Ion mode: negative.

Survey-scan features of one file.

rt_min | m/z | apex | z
9.61 | 272.800 | 6.1e0 | -
9.62 | 117.930 | 2.1e1 | -
9.62 | 134.890 | 2.0e1 | -
9.63 | 141.868 | 1.6e1 | -
9.64 | 485.258 | 5.9e0 | -
9.64 | 135.900 | 5.1e0 | -
9.64 | 123.911 | 5.1e0 | -
9.65 | 241.797 | 6.1e0 | -
9.66 | 137.007 | 3.5e1 | -
9.67 | 102.946 | 2.3e1 | -
9.67 | 207.832 | 1.1e1 | -
9.67 | 164.835 | 1.5e1 | -
9.67 | 157.861 | 8.1e0 | -
9.68 | 134.983 | 1.0e1 | -
9.68 | 140.867 | 6.1e0 | -
9.71 | 183.016 | 1.4e1 | -
9.71 | 153.875 | 6.7e0 | -
9.72 | 145.929 | 1.3e1 | -
9.72 | 153.869 | 1.2e1 | -
9.72 | 118.992 | 7.1e0 | -
9.72 | 135.907 | 5.1e0 | -
9.72 | 146.942 | 1.3e1 | -
9.72 | 151.875 | 9.8e0 | -
9.73 | 199.806 | 3.6e1 | -
9.73 | 368.973 | 2.4e1 | -
9.73 | 103.917 | 1.4e1 | -
9.73 | 134.992 | 7.6e0 | -
9.73 | 140.867 | 6.1e0 | -
9.74 | 138.866 | 9.1e0 | -
9.75 | 100.934 | 1.5e1 | -
9.76 | 179.840 | 6.8e0 | -
9.76 | 188.849 | 5.1e0 | -
9.77 | 162.977 | 1.0e1 | -
9.78 | 162.982 | 1.3e1 | -
9.78 | 117.925 | 2.5e1 | -
9.78 | 115.921 | 2.3e1 | -
9.78 | 102.947 | 1.5e1 | -
9.79 | 170.833 | 5.1e1 | -
9.79 | 127.870 | 3.5e1 | -
9.79 | 138.870 | 1.1e1 | -
9.79 | 206.971 | 9.8e0 | -
9.80 | 207.835 | 1.1e1 | -
9.81 | 100.930 | 1.8e1 | -
9.82 | 115.918 | 3.6e1 | -
9.82 | 485.272 | 2.4e1 | -
9.82 | 174.824 | 2.2e1 | -
9.82 | 531.276 | 2.1e1 | -
9.83 | 101.933 | 1.1e1 | -
9.84 | 137.009 | 3.7e1 | -
9.84 | 168.836 | 3.4e1 | -
9.84 | 102.952 | 1.5e1 | -
9.84 | 136.874 | 1.2e1 | -
9.85 | 125.923 | 1.2e1 | -
9.85 | 126.880 | 6.1e0 | -
9.85 | 250.183 | 6.1e0 | -
9.85 | 118.924 | 5.1e0 | -
9.86 | 206.968 | 1.1e1 | -
9.86 | 157.857 | 7.1e0 | -
9.87 | 164.838 | 2.0e1 | -
9.88 | 170.835 | 4.6e1 | -
9.88 | 172.828 | 3.8e1 | -
9.88 | 199.801 | 2.9e1 | -
9.88 | 161.858 | 1.6e1 | -
9.89 | 141.866 | 1.7e1 | -
9.89 | 265.149 | 7.1e0 | -
9.92 | 136.879 | 1.6e1 | -
9.92 | 134.986 | 7.1e0 | -
9.92 | 101.937 | 6.1e0 | -
9.94 | 143.865 | 1.1e1 | -
9.95 | 486.280 | 9.1e0 | -
9.95 | 122.890 | 7.2e0 | -
9.96 | 115.921 | 3.4e1 | -
9.96 | 249.178 | 1.2e1 | -
9.97 | 117.927 | 1.7e1 | -
9.97 | 118.986 | 7.1e0 | -
10.00 | 172.832 | 3.9e1 | -
10.00 | 145.928 | 1.3e1 | -
10.00 | 153.869 | 7.7e0 | -
10.01 | 162.839 | 5.4e1 | -
10.02 | 168.835 | 4.1e1 | -
10.02 | 531.273 | 1.8e1 | -
10.02 | 183.011 | 1.1e1 | -
10.03 | 164.835 | 1.7e1 | -
10.03 | 183.014 | 1.7e1 | -
10.03 | 159.874 | 1.2e1 | -
10.03 | 178.973 | 8.1e0 | -
10.03 | 241.798 | 6.1e0 | -
10.04 | 137.005 | 3.3e1 | -
10.04 | 162.983 | 1.0e1 | -
10.05 | 170.835 | 5.2e1 | -
10.05 | 675.357 | 2.7e1 | -
10.06 | 174.829 | 2.3e1 | -
10.07 | 146.938 | 1.0e1 | -
10.09 | 112.987 | 6.7e0 | -
10.10 | 339.196 | 5.1e0 | -
10.11 | 117.928 | 1.8e1 | -
10.11 | 162.976 | 7.3e0 | -
10.11 | 135.898 | 8.1e0 | -
10.12 | 176.825 | 9.1e0 | -
10.13 | 114.938 | 1.0e1 | -
10.14 | 100.926 | 1.7e1 | -
10.15 | 162.836 | 4.1e1 | -
10.15 | 368.982 | 7.1e0 | -
10.16 | 180.856 | 1.0e1 | -
10.16 | 179.837 | 8.7e0 | -
10.16 | 183.013 | 1.2e1 | -
10.16 | 458.154 | 6.1e0 | -
10.17 | 112.980 | 8.1e0 | -
10.18 | 143.863 | 1.0e1 | -
10.19 | 162.980 | 1.6e1 | -
10.19 | 145.932 | 7.7e0 | -
10.19 | 146.926 | 6.1e0 | -
10.20 | 122.896 | 7.1e0 | -
10.21 | 100.934 | 1.5e1 | -
10.21 | 178.857 | 1.2e1 | -
10.21 | 182.854 | 9.1e0 | -
10.22 | 162.839 | 5.4e1 | -
10.22 | 127.869 | 3.3e1 | -
10.22 | 117.924 | 1.8e1 | -
10.23 | 195.809 | 5.8e1 | -
10.24 | 531.279 | 1.2e1 | -
10.24 | 118.991 | 9.1e0 | -
10.24 | 208.824 | 6.4e0 | -
10.25 | 177.849 | 1.1e1 | -
10.27 | 199.801 | 3.5e1 | -
10.27 | 199.805 | 3.7e1 | -
10.27 | 161.862 | 1.5e1 | -
10.27 | 218.864 | 8.1e0 | -
10.27 | 129.870 | 7.1e0 | -
10.29 | 675.349 | 4.2e1 | -
10.29 | 137.006 | 4.1e1 | -
10.29 | 112.986 | 6.1e0 | -
10.30 | 117.926 | 2.3e1 | -
10.30 | 102.948 | 2.0e1 | -
10.31 | 150.912 | 5.1e0 | -
10.32 | 157.866 | 9.6e0 | -
10.33 | 485.283 | 2.0e1 | -
10.33 | 145.921 | 1.0e1 | -
10.33 | 172.829 | 4.2e1 | -
10.34 | 136.868 | 1.2e1 | -
10.34 | 162.981 | 1.1e1 | -
10.34 | 318.727 | 1.1e1 | -
10.35 | 170.832 | 5.1e1 | -
10.36 | 168.837 | 3.9e1 | -
10.36 | 102.944 | 1.9e1 | -
10.37 | 125.873 | 4.2e1 | -
10.37 | 141.867 | 1.9e1 | -
10.38 | 183.013 | 1.6e1 | -
10.38 | 143.868 | 1.1e1 | -
10.38 | 179.840 | 9.9e0 | -
10.38 | 158.842 | 9.1e0 | -
10.38 | 193.814 | 5.1e0 | -
10.38 | 118.930 | 9.0e0 | -
10.40 | 195.812 | 5.9e1 | -
10.40 | 176.827 | 1.3e1 | -
10.40 | 136.896 | 1.0e1 | -
10.40 | 316.741 | 9.1e0 | -
10.40 | 138.882 | 7.6e0 | -
10.41 | 201.800 | 1.0e1 | -
10.41 | 405.267 | 8.1e0 | -
10.41 | 178.969 | 5.1e0 | -
10.42 | 172.827 | 3.8e1 | -
10.42 | 721.366 | 1.5e1 | -
10.42 | 206.967 | 9.1e0 | -
10.42 | 135.897 | 8.1e0 | -
10.43 | 339.199 | 1.1e1 | -
10.43 | 190.925 | 7.1e0 | -
10.44 | 134.986 | 1.1e1 | -
10.44 | 177.844 | 1.5e1 | -
10.45 | 676.361 | 1.5e1 | -
10.45 | 161.863 | 1.3e1 | -
10.45 | 208.824 | 1.0e1 | -
10.45 | 379.201 | 5.1e0 | -
10.47 | 146.931 | 8.6e0 | -
10.47 | 293.177 | 6.1e0 | -
10.48 | 174.828 | 2.8e1 | -
10.48 | 162.984 | 9.8e0 | -
10.51 | 172.831 | 4.3e1 | -
10.51 | 201.809 | 9.6e0 | -
10.52 | 100.931 | 1.7e1 | -
10.53 | 127.868 | 2.6e1 | -
10.53 | 135.901 | 1.1e1 | -
10.54 | 114.935 | 1.1e1 | -
10.55 | 160.841 | 5.8e1 | -
10.55 | 418.967 | 1.4e1 | -
10.55 | 159.867 | 1.2e1 | -
10.55 | 339.204 | 8.1e0 | -
10.55 | 199.805 | 4.3e1 | -
10.55 | 137.007 | 3.8e1 | -
10.55 | 134.992 | 1.1e1 | -
10.55 | 314.740 | 7.8e0 | -
10.56 | 675.352 | 2.8e1 | -
10.58 | 164.836 | 1.6e1 | -
10.58 | 297.735 | 8.1e0 | -
10.60 | 485.277 | 1.2e1 | -
10.61 | 447.976 | 8.1e0 | -
10.61 | 138.866 | 7.6e0 | -
10.62 | 141.867 | 1.9e1 | -
10.63 | 127.870 | 2.5e1 | -
10.63 | 122.897 | 9.1e0 | -
